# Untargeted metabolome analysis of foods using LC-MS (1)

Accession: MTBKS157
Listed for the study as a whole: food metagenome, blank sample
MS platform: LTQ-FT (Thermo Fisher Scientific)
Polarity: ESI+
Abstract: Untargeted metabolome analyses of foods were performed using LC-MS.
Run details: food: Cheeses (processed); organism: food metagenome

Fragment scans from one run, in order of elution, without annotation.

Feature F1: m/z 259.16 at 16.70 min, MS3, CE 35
• (213.1114) 10
• (241.1139) 100

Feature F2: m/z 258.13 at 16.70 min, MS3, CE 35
• (82.9357) 9
• (129.0525) 30
• (212.1284) 61
• (240.1866) 100

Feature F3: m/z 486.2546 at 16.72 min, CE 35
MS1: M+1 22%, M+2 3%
• (211.1166) 9
• (223.1440) 3
• (226.1604) 3
• (241.1768) 15
• (258.1103) 79
• (259.0863) 53
• (276.1384) 40
• (321.2191) 4
• (339.2419) 12
• (357.3121) 4
• (373.3026) 100
• (399.3094) 3
• (442.3413) 3
• (468.3437) 18
• (469.4380) 7

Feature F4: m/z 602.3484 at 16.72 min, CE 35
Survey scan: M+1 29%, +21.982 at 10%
• (226.1050) 17
• (244.0954) 52
• (325.2716) 16
• (326.0717) 14
• (343.2382) 31
• (357.0717) 14
• (375.2332) 38
• (426.3362) 14
• (435.2705) 18
• (436.2863) 39
• (443.4597) 19
• (453.3148) 48
• (454.3663) 46
• (456.2921) 22
• (471.2997) 73
• (474.3580) 27
• (489.4352) 34
• (556.3781) 17
• (566.4155) 18
• (567.4517) 26
• (584.4454) 73
• (585.3905) 100

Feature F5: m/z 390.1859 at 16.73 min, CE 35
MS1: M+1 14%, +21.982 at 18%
• (148.0036) 16
• (225.0827) 6
• (243.0679) 14
• (354.1336) 13
• (372.1382) 100

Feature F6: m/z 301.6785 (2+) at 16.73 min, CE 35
• (132.0947) 3
• (270.0233) 4
• (278.6534) 9
• (283.9495) 13
• (292.9084) 100
• (375.1041) 6
• (471.2952) 41
• (585.4280) 4

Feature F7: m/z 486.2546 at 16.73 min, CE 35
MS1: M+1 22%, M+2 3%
• (211.1020) 10
• (212.1228) 3
• (226.1285) 4
• (241.1364) 15
• (242.0572) 5
• (258.1197) 84
• (259.1235) 79
• (260.1761) 11
• (276.0995) 47
• (277.1228) 9
• (321.3555) 6
• (339.2959) 15
• (340.2009) 4
• (373.2679) 100
• (374.3178) 25
• (468.2409) 14
• (469.2941) 14

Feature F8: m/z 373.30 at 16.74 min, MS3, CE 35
• (114.7709) 5
• (198.1709) 7
• (226.1497) 100
• (257.9752) 7
• (276.1048) 10
• (355.2222) 3
• (356.3445) 30

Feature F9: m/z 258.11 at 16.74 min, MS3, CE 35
• (82.9693) 16
• (111.0349) 3
• (129.0116) 49
• (212.1181) 93
• (240.1145) 100

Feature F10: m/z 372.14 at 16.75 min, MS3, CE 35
• (130.0223) 11
• (148.0441) 100
• (197.0690) 4
• (225.0681) 45
• (326.1487) 7
• (354.0471) 93

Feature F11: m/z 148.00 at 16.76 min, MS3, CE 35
• (101.9289) 16
• (129.9891) 100
• (130.9790) 3

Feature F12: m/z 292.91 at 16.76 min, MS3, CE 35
• (131.9823) 3
• (261.1657) 28
• (269.9865) 82
• (275.0598) 24
• (278.6972) 14
• (284.0057) 100
• (284.7252) 8

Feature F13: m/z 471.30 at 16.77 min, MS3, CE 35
• (244.0318) 3
• (327.1436) 5
• (339.0125) 3
• (342.1746) 6
• (435.3171) 17
• (436.2953) 37
• (443.3634) 15
• (453.2909) 100
• (454.3641) 78

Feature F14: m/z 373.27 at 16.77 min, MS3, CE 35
• (198.2587) 5
• (226.0237) 100
• (258.2042) 5
• (276.2738) 4
• (355.2303) 7
• (356.2827) 38

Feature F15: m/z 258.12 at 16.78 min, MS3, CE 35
• (82.9442) 23
• (129.0910) 49
• (148.0154) 4
• (212.0917) 58
• (240.1582) 100

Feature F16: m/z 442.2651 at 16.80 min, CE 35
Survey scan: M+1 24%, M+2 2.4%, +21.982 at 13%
• (213.0183) 5
• (230.1154) 100

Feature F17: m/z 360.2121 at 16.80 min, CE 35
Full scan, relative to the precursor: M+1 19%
• (148.0011) 7
• (185.1003) 15
• (213.0509) 100

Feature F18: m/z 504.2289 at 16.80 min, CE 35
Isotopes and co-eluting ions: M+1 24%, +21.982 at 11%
• (147.0731) 15
• (243.2011) 5
• (245.0349) 33
• (260.1352) 62
• (329.7882) 9
• (358.0431) 100
• (468.2816) 8
• (469.3924) 6
• (486.2080) 36
• (487.2135) 6

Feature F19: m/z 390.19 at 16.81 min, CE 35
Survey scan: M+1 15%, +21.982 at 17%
• (148.0657) 17
• (224.9515) 5
• (242.9998) 12
• (354.1826) 15
• (372.1426) 100

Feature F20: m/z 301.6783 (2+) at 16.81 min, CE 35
• (132.0247) 4
• (269.9549) 6
• (278.6667) 10
• (283.9423) 11
• (292.9124) 100
• (375.2637) 6
• (471.3092) 43

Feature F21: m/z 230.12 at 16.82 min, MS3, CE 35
• (70.0334) 5
• (115.9714) 9
• (133.0008) 20
• (212.0234) 12
• (213.1658) 100

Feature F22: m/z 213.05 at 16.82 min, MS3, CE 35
• (185.0958) 100

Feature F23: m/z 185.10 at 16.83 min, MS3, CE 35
• (71.9207) 17
• (85.9997) 100
• (100.1458) 5
• (156.7754) 14

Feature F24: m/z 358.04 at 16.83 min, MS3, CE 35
• (245.0842) 100
• (313.1768) 4
• (329.8540) 5
• (340.2079) 29

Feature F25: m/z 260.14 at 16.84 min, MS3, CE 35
• (129.9135) 3
• (147.0048) 80
• (225.2040) 5
• (242.2984) 13
• (243.1131) 100

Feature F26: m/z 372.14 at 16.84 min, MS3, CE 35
• (129.9915) 10
• (148.0086) 77
• (225.0042) 28
• (326.0421) 5
• (354.0302) 100

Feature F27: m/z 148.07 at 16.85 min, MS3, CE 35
• (101.9733) 21
• (129.9798) 100

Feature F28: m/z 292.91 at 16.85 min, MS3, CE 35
• (261.1393) 32
• (269.9478) 85
• (275.0705) 23
• (278.6335) 16
• (283.9962) 100
• (284.7810) 4

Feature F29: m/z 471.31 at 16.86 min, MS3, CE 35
• (213.2222) 3
• (243.9976) 11
• (327.1024) 5
• (339.3107) 4
• (343.2976) 11
• (409.4335) 5
• (426.1721) 7
• (435.4040) 25
• (436.3421) 47
• (437.2368) 5
• (443.3706) 19
• (453.2804) 100
• (454.3327) 96

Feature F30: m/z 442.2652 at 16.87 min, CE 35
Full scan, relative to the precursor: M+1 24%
• (213.0719) 4
• (230.1743) 100
